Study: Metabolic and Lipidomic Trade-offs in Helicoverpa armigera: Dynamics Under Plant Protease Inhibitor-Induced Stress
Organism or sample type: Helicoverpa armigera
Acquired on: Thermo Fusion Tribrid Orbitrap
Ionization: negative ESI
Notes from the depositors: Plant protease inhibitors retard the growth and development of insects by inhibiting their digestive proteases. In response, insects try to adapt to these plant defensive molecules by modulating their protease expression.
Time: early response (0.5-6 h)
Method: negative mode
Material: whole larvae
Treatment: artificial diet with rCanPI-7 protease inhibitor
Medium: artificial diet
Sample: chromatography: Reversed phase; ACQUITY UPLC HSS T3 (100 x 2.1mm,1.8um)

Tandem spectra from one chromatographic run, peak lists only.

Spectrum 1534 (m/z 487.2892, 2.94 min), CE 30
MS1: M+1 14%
strong (>30%): 487.2891
weak (<5%): 101.9066 192.1488 275.1743 406.2728 412.0173

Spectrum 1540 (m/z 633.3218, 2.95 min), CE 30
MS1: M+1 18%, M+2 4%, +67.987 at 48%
strong (>30%): 112.9855
medium (5-30%): 115.1503 117.9467 159.8909 233.9370 317.3178 384.6716 405.8327 594.4950

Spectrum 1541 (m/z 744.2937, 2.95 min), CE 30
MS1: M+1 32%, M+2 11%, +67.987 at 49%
strong (>30%): 112.9854
medium (5-30%): 148.8112 148.8171 148.8229 148.8283 148.8354 148.8411 148.8469 148.8529 180.9726
weak (<5%): 82.9129 148.8589 195.1399 214.1237 420.0909 486.8803 598.2468 725.7822

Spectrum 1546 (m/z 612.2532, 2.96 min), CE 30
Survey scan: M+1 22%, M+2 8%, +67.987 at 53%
strong (>30%): 279.2329 476.2786
medium (5-30%): 152.9955 408.2952 544.2670
weak (<5%): 134.0542 143.1591 196.0379 209.0852 214.0486 225.7587 262.0100 457.2346 475.9882 600.9464

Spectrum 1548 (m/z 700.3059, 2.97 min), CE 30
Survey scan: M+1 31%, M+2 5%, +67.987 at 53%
strong (>30%): 112.9854 173.4848
medium (5-30%): 107.4534 118.6099 125.7618 167.4831 173.4937 182.7714 188.4610 191.5555 260.3804 407.6435 512.2299 604.0689

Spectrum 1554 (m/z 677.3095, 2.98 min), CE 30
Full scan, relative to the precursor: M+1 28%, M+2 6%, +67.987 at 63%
strong (>30%): 112.9854
medium (5-30%): 113.9890 130.8877 233.0811 264.7604 298.8807 405.3575 405.3874 490.5119
weak (<5%): 256.9329

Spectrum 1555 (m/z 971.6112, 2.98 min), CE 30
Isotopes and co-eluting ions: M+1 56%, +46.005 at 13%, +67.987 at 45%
strong (>30%): 279.2329
medium (5-30%): 112.9409 196.0377 255.2332 398.9861 464.2032 476.2783 526.3752 658.4906 803.9872
weak (<5%): 117.0480 276.7009 672.7001

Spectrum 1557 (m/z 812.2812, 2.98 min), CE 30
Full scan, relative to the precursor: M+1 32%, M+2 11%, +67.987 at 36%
strong (>30%): 112.9854
medium (5-30%): 148.8139 148.8233 148.8316 148.8412 148.8496 148.8575 148.8744 158.9358 180.9727 248.9601 340.7645 367.6660 491.2190 687.8522

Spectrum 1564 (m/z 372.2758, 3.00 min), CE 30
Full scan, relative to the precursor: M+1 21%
strong (>30%): 89.7572 173.4833 173.4927 192.4593
medium (5-30%): 148.3922 187.0290 280.2026 352.5424

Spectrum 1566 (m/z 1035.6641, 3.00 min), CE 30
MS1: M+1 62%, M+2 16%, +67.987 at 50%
strong (>30%): 255.2330 480.3096
medium (5-30%): 356.6610 409.1233 456.5289 672.4017 691.2599
weak (<5%): 232.0506 377.7950 635.5470

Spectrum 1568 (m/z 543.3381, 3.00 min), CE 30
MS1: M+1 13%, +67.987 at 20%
strong (>30%): 255.2327 256.2364 257.2395 258.2420 407.2910
medium (5-30%): 246.2867 248.0390 339.2001 384.3256 387.9510 389.2809 465.3308 483.3182 531.8293

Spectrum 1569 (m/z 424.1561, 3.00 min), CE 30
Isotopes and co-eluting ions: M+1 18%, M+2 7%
strong (>30%): 99.9256
medium (5-30%): 98.9690 134.0856 174.8072 227.1842 362.8648 366.7245 420.3775
